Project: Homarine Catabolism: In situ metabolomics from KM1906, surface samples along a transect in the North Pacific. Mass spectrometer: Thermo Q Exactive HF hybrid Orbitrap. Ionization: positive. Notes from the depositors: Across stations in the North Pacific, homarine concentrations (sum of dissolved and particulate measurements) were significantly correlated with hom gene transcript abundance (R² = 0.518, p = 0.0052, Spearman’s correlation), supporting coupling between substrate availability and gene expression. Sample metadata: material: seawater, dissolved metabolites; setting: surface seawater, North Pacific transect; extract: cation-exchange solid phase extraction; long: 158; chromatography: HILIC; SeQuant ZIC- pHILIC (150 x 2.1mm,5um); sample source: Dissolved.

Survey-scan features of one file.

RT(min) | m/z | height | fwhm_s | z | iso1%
14.79 | 356.881 | 2.6e4 | 21 | - | -
14.79 | 452.881 | 1.8e4 | 68 | - | -
14.80 | 77.039 | 3.3e4 | 23 | - | -
14.80 | 152.128 | 1.9e4 | 135 | - | -
14.80 | 227.254 | 1.7e4 | 60 | - | -
14.80 | 279.903 | 1.5e4 | 20 | - | -
14.80 | 358.201 | 1.5e4 | 16 | - | -
14.83 | 314.147 | 1.6e4 | 51 | - | -
14.83 | 115.076 | 1.5e4 | 80 | - | -
14.85 | 278.903 | 7.4e4 | 58 | - | -
14.85 | 313.996 | 3.2e4 | 78 | - | -
14.85 | 240.918 | 2.9e4 | 31 | - | -
14.85 | 456.883 | 2.4e4 | 16 | - | -
14.85 | 157.074 | 1.8e4 | 42 | - | -
14.87 | 110.060 | 1.7e4 | 61 | - | -
14.87 | 124.043 | 1.7e4 | 14 | - | -
14.90 | 106.972 | 1.7e4 | 59 | - | -
14.91 | 338.870 | 1.6e4 | 45 | - | -
14.93 | 188.128 | 1.5e4 | 85 | - | -
14.96 | 468.942 | 1.5e4 | 26 | - | -
14.96 | 383.877 | 1.5e4 | 59 | - | -
14.96 | 660.816 | 1.4e4 | 18 | - | -
14.98 | 124.041 | 2.6e4 | 29 | - | -
14.98 | 186.953 | 2.2e4 | 71 | - | -
14.99 | 211.097 | 1.6e4 | 30 | - | -
15.01 | 120.056 | 5.2e4 | 7 | - | -
15.01 | 478.866 | 4.6e4 | 78 | - | -
15.01 | 107.061 | 2.9e4 | 6 | - | -
15.01 | 135.067 | 2.6e4 | 13 | - | -
15.01 | 127.087 | 2.2e4 | 75 | - | -
15.01 | 97.051 | 1.8e4 | 40 | - | -
15.01 | 106.066 | 1.8e4 | 15 | - | -
15.01 | 232.114 | 1.6e4 | 21 | - | -
15.01 | 143.107 | 1.5e4 | 26 | - | -
15.01 | 228.105 | 1.5e4 | 92 | - | -
15.03 | 85.051 | 4.6e4 | 18 | - | -
15.03 | 96.056 | 4.5e4 | 22 | - | -
15.03 | 69.045 | 3.5e4 | 16 | - | -
15.03 | 70.041 | 1.9e4 | 22 | - | -
15.03 | 144.081 | 1.9e4 | 11 | - | -
15.03 | 84.081 | 1.6e4 | 17 | - | -
15.04 | 66.035 | 1.5e4 | 53 | - | -
15.04 | 119.040 | 1.5e4 | 18 | - | -
15.06 | 60.058 | 2.9e4 | 46 | - | -
15.06 | 208.935 | 2.1e4 | 51 | - | -
15.06 | 333.056 | 1.9e4 | 14 | - | -
15.06 | 447.347 | 1.7e4 | 109 | - | -
15.06 | 109.076 | 1.6e4 | 27 | - | -
15.06 | 495.936 | 1.6e4 | 8 | - | -
15.06 | 156.077 | 1.6e4 | 36 | - | -
15.06 | 165.068 | 1.6e4 | 36 | - | -
15.07 | 89.108 | 5.5e4 | 189 | - | -
15.07 | 207.018 | 2.8e4 | 50 | - | -
15.07 | 178.986 | 2.4e4 | 34 | - | -
15.07 | 502.882 | 2.2e4 | 54 | - | -
15.07 | 164.971 | 1.7e4 | 31 | - | -
15.07 | 200.968 | 1.5e4 | 38 | - | -
15.07 | 128.082 | 1.5e4 | 18 | - | -
15.09 | 457.880 | 3.0e4 | 78 | - | -
15.09 | 164.930 | 2.5e4 | 52 | - | -
15.09 | 268.893 | 2.4e4 | 37 | - | -
15.09 | 227.251 | 1.4e4 | 15 | - | -
15.12 | 179.064 | 1.8e4 | 82 | - | -
15.12 | 140.143 | 1.5e4 | 28 | - | -
15.13 | 369.135 | 1.8e4 | 27 | - | -
15.13 | 108.081 | 1.6e4 | 73 | - | -
15.15 | 77.039 | 3.0e4 | 10 | - | -
15.15 | 193.002 | 2.0e4 | 61 | - | -
15.15 | 280.163 | 1.6e4 | 43 | - | -
15.15 | 213.077 | 1.5e4 | 38 | - | -
15.17 | 98.061 | 1.5e4 | 78 | - | -
15.18 | 334.090 | 1.8e4 | 65 | - | -
15.18 | 314.147 | 1.6e4 | 32 | - | -
15.18 | 209.154 | 1.5e4 | 45 | - | -
15.20 | 171.102 | 1.6e4 | 46 | - | -
15.20 | 111.081 | 1.5e4 | 38 | - | -
15.23 | 124.041 | 2.2e4 | 11 | - | -
15.23 | 115.051 | 1.7e4 | 86 | - | -
15.23 | 604.821 | 1.7e4 | 20 | - | -
15.26 | 475.894 | 2.9e4 | 164 | - | -
15.26 | 197.017 | 1.5e4 | 7 | - | -
15.28 | 513.946 | 1.7e4 | 9 | - | -
15.29 | 77.039 | 3.9e4 | 5 | - | -
15.31 | 173.081 | 1.4e4 | 15 | - | -
15.36 | 379.902 | 1.7e4 | 48 | - | -
15.36 | 66.035 | 1.7e4 | 46 | - | -
15.40 | 382.877 | 5.9e4 | 181 | - | -
15.40 | 295.973 | 1.9e4 | 85 | - | -
15.42 | 170.154 | 1.5e4 | 43 | - | -
15.43 | 156.991 | 2.1e4 | 79 | - | -
15.43 | 354.051 | 1.5e4 | 39 | - | -
15.45 | 166.050 | 1.5e4 | 28 | - | -
15.48 | 182.027 | 1.5e4 | 33 | - | -
15.50 | 88.087 | 1.5e4 | 20 | - | -
15.50 | 441.903 | 1.4e4 | 56 | - | -
15.51 | 124.041 | 2.6e4 | 22 | - | -
15.51 | 353.056 | 1.7e4 | 17 | - | -
15.51 | 216.160 | 1.5e4 | 31 | - | -
15.53 | 159.065 | 1.8e4 | 178 | - | -
15.56 | 435.951 | 2.4e4 | 37 | - | -
15.58 | 398.913 | 3.6e4 | 19 | - | -
15.59 | 124.041 | 3.0e4 | 19 | - | -
15.61 | 416.374 | 1.9e4 | 37 | - | -
15.61 | 183.102 | 1.8e4 | 41 | - | -
15.62 | 128.082 | 1.6e4 | 40 | - | -
15.62 | 165.068 | 1.5e4 | 68 | - | -
15.67 | 581.842 | 1.7e4 | 23 | - | -
15.67 | 89.060 | 1.5e4 | 51 | - | -
15.68 | 573.912 | 2.0e4 | 74 | - | -
15.72 | 468.942 | 1.9e4 | 89 | - | -
15.76 | 261.121 | 1.8e4 | 12 | - | -
15.76 | 366.917 | 1.5e4 | 82 | - | -
15.81 | 393.958 | 2.4e4 | 59 | - | -
15.81 | 470.938 | 1.9e4 | 96 | - | -
15.81 | 173.081 | 1.6e4 | 41 | - | -
15.81 | 494.938 | 1.5e4 | 27 | - | -
15.83 | 304.248 | 1.6e4 | 131 | - | -
15.84 | 117.066 | 1.7e4 | 22 | - | -
15.86 | 495.935 | 2.5e4 | 88 | - | -
15.86 | 143.011 | 1.5e4 | 91 | - | -
15.86 | 422.912 | 1.5e4 | 42 | - | -
15.86 | 426.884 | 1.5e4 | 38 | - | -
15.87 | 244.933 | 5.7e4 | 116 | - | -
15.87 | 500.890 | 3.4e4 | 104 | - | -
15.87 | 604.821 | 1.6e4 | 86 | - | -
15.89 | 444.895 | 2.4e4 | 99 | - | -
15.89 | 266.915 | 2.1e4 | 90 | - | -
15.89 | 591.923 | 1.5e4 | 43 | - | -
15.91 | 518.901 | 3.2e4 | 105 | - | -
15.94 | 577.871 | 1.7e4 | 84 | - | -
15.94 | 704.824 | 1.6e4 | 26 | - | -
15.95 | 582.839 | 2.5e4 | 62 | - | -
15.95 | 513.946 | 2.0e4 | 68 | - | -
15.98 | 579.867 | 1.6e4 | 44 | - | -
15.98 | 159.065 | 1.5e4 | 15 | - | -
16.00 | 469.938 | 5.7e4 | 174 | - | -
16.00 | 318.939 | 4.2e4 | 175 | - | -
16.00 | 392.960 | 3.9e4 | 124 | - | -
16.00 | 313.983 | 3.5e4 | 42 | - | -
16.00 | 504.862 | 3.3e4 | 34 | - | -
16.00 | 600.850 | 2.7e4 | 18 | - | -
16.00 | 476.891 | 2.0e4 | 166 | - | -
16.00 | 421.873 | 1.5e4 | 40 | - | -
16.01 | 390.964 | 4.7e4 | 64 | - | -
16.03 | 320.969 | 1.7e4 | 143 | - | -
16.05 | 499.894 | 1.9e4 | 106 | - | -
16.06 | 501.889 | 1.9e4 | 59 | - | -
16.06 | 110.060 | 1.7e4 | 31 | - | -
16.06 | 101.108 | 1.6e4 | 9 | - | -
16.06 | 107.061 | 1.5e4 | 10 | - | -
16.08 | 133.097 | 3.9e4 | 32 | - | -
16.08 | 214.906 | 1.4e4 | 43 | - | -
16.09 | 578.868 | 3.2e4 | 98 | - | -
16.14 | 462.146 | 1.5e4 | 13 | - | -
16.14 | 100.025 | 1.5e4 | 13 | - | -
16.16 | 162.907 | 2.2e4 | 115 | - | -
16.16 | 100.040 | 1.6e4 | 22 | - | -
16.17 | 174.113 | 1.7e4 | 85 | - | -
16.19 | 397.916 | 4.4e4 | 140 | - | -
16.19 | 127.075 | 1.6e4 | 50 | - | -
16.19 | 441.903 | 1.6e4 | 44 | - | -
16.22 | 289.248 | 1.4e4 | 50 | - | -
16.23 | 503.865 | 1.6e4 | 49 | - | -
16.25 | 521.876 | 1.9e4 | 76 | - | -
16.25 | 72.045 | 1.5e4 | 57 | - | -
16.25 | 211.062 | 1.5e4 | 8 | - | -
16.25 | 674.856 | 1.5e4 | 33 | - | -
16.25 | 202.144 | 1.4e4 | 60 | - | -
16.30 | 170.154 | 1.6e4 | 20 | - | -
16.30 | 113.060 | 1.5e4 | 14 | - | -
16.31 | 362.929 | 2.9e4 | 57 | - | -
16.31 | 357.973 | 2.4e4 | 51 | - | -
16.31 | 141.091 | 1.9e4 | 79 | - | -
16.31 | 399.347 | 1.6e4 | 16 | - | -
16.33 | 195.122 | 1.6e4 | 40 | - | -
16.33 | 227.244 | 1.5e4 | 8 | - | -
16.36 | 660.817 | 1.8e4 | 14 | - | -
16.36 | 505.860 | 1.6e4 | 21 | - | -
16.38 | 522.873 | 3.2e4 | 112 | - | -
16.38 | 517.905 | 1.7e4 | 70 | - | -
16.39 | 596.878 | 2.9e4 | 56 | - | -
16.41 | 77.039 | 4.0e4 | 98 | - | -
16.44 | 547.916 | 1.6e4 | 69 | - | -
16.44 | 261.121 | 1.6e4 | 36 | - | -
16.45 | 115.076 | 1.6e4 | 31 | - | -
16.48 | 145.986 | 1.5e4 | 101 | - | -
16.48 | 364.867 | 1.5e4 | 10 | - | -
16.50 | 440.906 | 2.6e4 | 177 | - | -
16.50 | 656.845 | 1.8e4 | 131 | - | -
16.52 | 184.889 | 2.6e4 | 24 | - | -
16.52 | 182.027 | 1.4e4 | 15 | - | -
16.55 | 227.245 | 1.5e4 | 11 | - | -
16.55 | 97.051 | 1.4e4 | 7 | - | -
16.56 | 473.897 | 2.2e4 | 116 | - | -
16.56 | 208.127 | 1.6e4 | 34 | - | -
16.58 | 124.041 | 2.8e4 | 49 | - | -
16.60 | 60.058 | 2.1e4 | 43 | - | -
16.60 | 443.899 | 2.0e4 | 29 | - | -
16.61 | 179.064 | 1.5e4 | 30 | - | -
16.61 | 159.065 | 1.5e4 | 51 | - | -
